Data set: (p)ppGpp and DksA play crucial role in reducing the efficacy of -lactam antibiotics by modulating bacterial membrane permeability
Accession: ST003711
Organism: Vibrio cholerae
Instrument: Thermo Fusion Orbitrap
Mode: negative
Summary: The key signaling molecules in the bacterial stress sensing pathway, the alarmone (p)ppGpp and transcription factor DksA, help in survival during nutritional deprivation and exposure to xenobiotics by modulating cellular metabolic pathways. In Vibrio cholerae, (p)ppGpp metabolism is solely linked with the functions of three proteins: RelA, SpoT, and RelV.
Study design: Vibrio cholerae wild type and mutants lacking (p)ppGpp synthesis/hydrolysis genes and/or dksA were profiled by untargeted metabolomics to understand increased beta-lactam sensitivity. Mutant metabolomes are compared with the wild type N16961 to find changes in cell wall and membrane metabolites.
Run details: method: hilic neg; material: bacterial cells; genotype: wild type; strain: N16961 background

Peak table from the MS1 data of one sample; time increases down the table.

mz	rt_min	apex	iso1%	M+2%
277.0333	5.52	5.9e3	-	-
125.0355	5.52	5.5e3	-	-
290.9627	5.52	5.2e3	-	-
327.9319	5.52	5.1e3	-	-
508.6550	5.55	5.9e4	41	-
532.2626	5.55	2.7e4	27	-
278.0438	5.55	1.1e4	-	-
163.0399	5.55	7.6e3	-	-
332.8512	5.55	7.3e3	-	-
220.9623	5.55	7.1e3	-	-
125.0242	5.55	6.1e3	-	-
556.7877	5.55	5.6e3	-	-
154.9987	5.58	1.1e4	-	-
185.0819	5.58	6.6e3	-	-
344.1829	5.61	4.4e4	-	-
212.0332	5.61	1.5e4	-	-
318.9760	5.61	1.1e4	-	-
320.8326	5.61	9.1e3	-	-
187.9886	5.61	7.7e3	-	-
173.0818	5.61	7.5e3	-	-
494.6394	5.61	7.4e3	-	-
256.1555	5.61	7.2e3	-	-
198.0174	5.61	7.1e3	-	-
206.9468	5.61	6.7e3	-	-
464.7237	5.61	6.2e3	-	-
144.0665	5.61	6.0e3	-	-
92.0252	5.61	5.2e3	-	-
218.0671	5.64	1.8e4	-	-
244.9028	5.64	1.6e4	-	-
215.9368	5.64	1.6e4	-	-
420.2507	5.64	1.3e4	-	-
268.9474	5.64	1.2e4	-	-
318.8354	5.64	1.0e4	-	-
304.9919	5.64	9.5e3	-	-
478.7004	5.64	7.8e3	-	-
246.9001	5.64	6.1e3	-	-
302.8615	5.64	5.8e3	-	-
254.9316	5.64	5.8e3	-	-
228.9288	5.64	5.5e3	-	-
392.7682	5.64	5.2e3	-	-
330.1672	5.64	5.1e3	-	-
316.9919	5.67	2.0e4	-	-
354.9478	5.67	1.9e4	-	-
316.8587	5.67	1.3e4	-	-
480.6978	5.67	9.9e3	-	-
266.9318	5.67	9.7e3	-	-
220.9439	5.67	9.3e3	-	-
554.6303	5.67	6.8e3	-	-
203.0231	5.67	6.0e3	-	-
394.7653	5.67	6.0e3	-	-
260.8981	5.67	5.9e3	-	-
328.9919	5.70	4.9e4	-	-
366.9477	5.70	4.6e4	-	-
404.9036	5.70	4.1e4	-	-
330.8355	5.70	3.9e4	-	-
218.9469	5.70	3.8e4	-	-
280.9475	5.70	3.4e4	-	-
332.8328	5.70	3.3e4	-	-
234.9759	5.70	3.2e4	-	-
355.9479	5.70	3.0e4	-	-
343.9478	5.70	2.9e4	-	-
240.9289	5.70	2.6e4	-	-
406.7653	5.70	2.5e4	-	-
478.8362	5.70	1.9e4	-	-
404.7679	5.70	1.9e4	-	-
388.9296	5.70	1.9e4	-	-
314.8616	5.70	1.6e4	-	-
350.9737	5.70	1.4e4	-	-
354.8798	5.70	1.2e4	-	-
552.7689	5.70	1.2e4	-	-
334.8303	5.70	1.0e4	-	-
406.9016	5.70	1.0e4	-	-
228.9370	5.70	1.0e4	-	-
480.8337	5.70	9.9e3	-	-
264.9734	5.70	9.9e3	-	-
390.7912	5.70	9.8e3	-	-
554.7661	5.70	9.7e3	-	-
462.8624	5.70	9.6e3	-	-
388.7939	5.70	9.1e3	-	-
202.9729	5.70	8.9e3	-	-
408.7627	5.70	8.9e3	-	-
271.9268	5.70	8.3e3	-	-
628.6989	5.70	8.1e3	-	-
242.9260	5.70	8.0e3	-	-
368.9458	5.70	7.2e3	-	-
174.0124	5.70	6.9e3	-	-
536.7952	5.70	6.6e3	-	-
159.1025	5.70	6.2e3	-	-
128.0044	5.70	5.8e3	-	-
378.9236	5.70	5.4e3	-	-
538.6567	5.70	5.3e3	-	-
610.7278	5.70	5.3e3	-	-
430.8096	5.70	5.0e3	-	-
236.9714	5.73	1.4e4	-	-
482.6950	5.73	6.5e3	-	-
338.9060	5.73	6.1e3	-	-
169.0869	5.73	5.8e3	-	-
183.1026	5.73	5.4e3	-	-
185.0455	5.76	4.1e4	-	-
191.0673	5.76	4.0e4	-	-
156.0301	5.76	3.7e4	-	-
201.0255	5.76	3.6e4	20	-
141.0556	5.76	3.4e4	-	-
97.0657	5.76	3.0e4	-	-
257.0780	5.76	2.8e4	-	-
192.9586	5.76	1.5e4	-	-
264.8429	5.76	5.8e3	-	-
159.9922	5.76	5.8e3	-	-
124.0402	5.76	5.4e3	-	-
261.0552	5.79	1.6e4	-	-
314.7310	5.79	1.1e4	-	-
312.7338	5.79	9.8e3	-	-
220.9960	5.79	8.2e3	-	-
134.9255	5.79	7.6e3	-	-
338.7754	5.79	7.3e3	-	-
296.9189	5.79	7.2e3	-	-
310.9943	5.79	7.0e3	-	-
346.7887	5.79	7.0e3	-	-
162.9398	5.79	6.9e3	-	-
360.8227	5.79	6.4e3	-	-
442.7683	5.79	5.8e3	-	-
370.8514	5.79	5.6e3	-	-
121.9439	5.79	5.6e3	-	-
494.6538	5.79	5.1e3	-	-
116.9723	5.82	3.7e4	-	-
262.9729	5.82	1.4e4	-	-
118.9694	5.82	1.1e4	-	-
368.8358	5.82	9.5e3	-	-
362.8201	5.82	7.5e3	-	-
322.7441	5.82	7.4e3	-	-
298.7570	5.82	7.1e3	-	-
336.7783	5.82	7.0e3	-	-
110.0246	5.82	6.4e3	-	-
390.6610	5.82	6.3e3	-	-
378.2279	5.82	6.0e3	-	-
412.7080	5.82	6.0e3	-	-
122.0246	5.85	5.8e4	8	-
784.1502	5.85	4.5e4	-	-
134.9432	5.85	2.7e4	-	-
354.9939	5.85	1.7e4	-	-
254.9680	5.85	1.4e4	-	-
590.0799	5.85	1.3e4	-	-
174.9924	5.85	1.1e4	-	-
352.9450	5.85	1.1e4	-	-
314.9803	5.85	9.9e3	-	-
246.8142	5.85	9.3e3	-	-
262.8456	5.85	7.9e3	-	-
238.9941	5.85	7.3e3	-	-
396.6766	5.85	6.6e3	-	-
155.0461	5.85	6.4e3	-	-
248.8115	5.85	6.3e3	-	-
171.0662	5.85	6.2e3	-	-
439.5847	5.85	5.5e3	-	-
159.9652	5.85	5.4e3	-	-
145.0505	5.88	1.7e4	-	-
117.0555	5.88	9.6e3	-	-
127.0147	5.88	6.0e3	-	-
259.9318	5.91	3.9e4	-	-
205.0830	5.91	1.9e4	-	-
103.0399	5.91	1.6e4	-	-
203.0562	5.91	1.2e4	-	-
591.9766	5.93	5.7e4	-	-
576.0022	5.93	5.5e4	-	-
257.0781	5.93	5.3e4	-	-
218.0671	5.93	5.1e4	-	-
701.0734	5.93	4.7e4	-	-
159.0774	5.93	4.5e4	-	-
244.0141	5.93	4.1e4	-	-
500.0904	5.93	4.0e4	-	-
228.0489	5.93	4.0e4	-	-
85.0293	5.93	3.5e4	-	-
221.9756	5.93	3.3e4	-	-
132.9946	5.93	3.1e4	-	-
723.0563	5.93	2.7e4	-	-
589.9972	5.93	2.6e4	-	-
133.0317	5.93	2.5e4	-	-
230.0074	5.93	2.5e4	-	-
114.0195	5.93	2.3e4	-	-
188.0564	5.93	2.2e4	-	-
169.8772	5.93	1.9e4	-	-
175.0247	5.93	1.8e4	-	-
130.0509	5.93	1.8e4	-	-
189.0880	5.93	1.7e4	-	-
337.0631	5.93	1.7e4	-	-
155.0097	5.93	1.7e4	-	-
187.0248	5.93	1.6e4	-	-
425.5691	5.93	1.5e4	-	-
808.1192	5.93	1.5e4	-	-
201.9813	5.93	1.5e4	-	-
195.0510	5.93	1.4e4	-	-
136.8628	5.93	1.1e4	-	-
245.0264	5.93	1.1e4	-	-
246.0211	5.93	1.1e4	-	-
112.0402	5.93	1.0e4	-	-
617.2245	5.93	8.7e3	-	-
556.0490	5.93	7.4e3	-	-
316.1516	5.96	6.0e4	26	-
288.0727	5.96	4.9e4	-	-
781.0302	5.96	4.5e4	-	-
716.0523	5.96	4.3e4	-	-
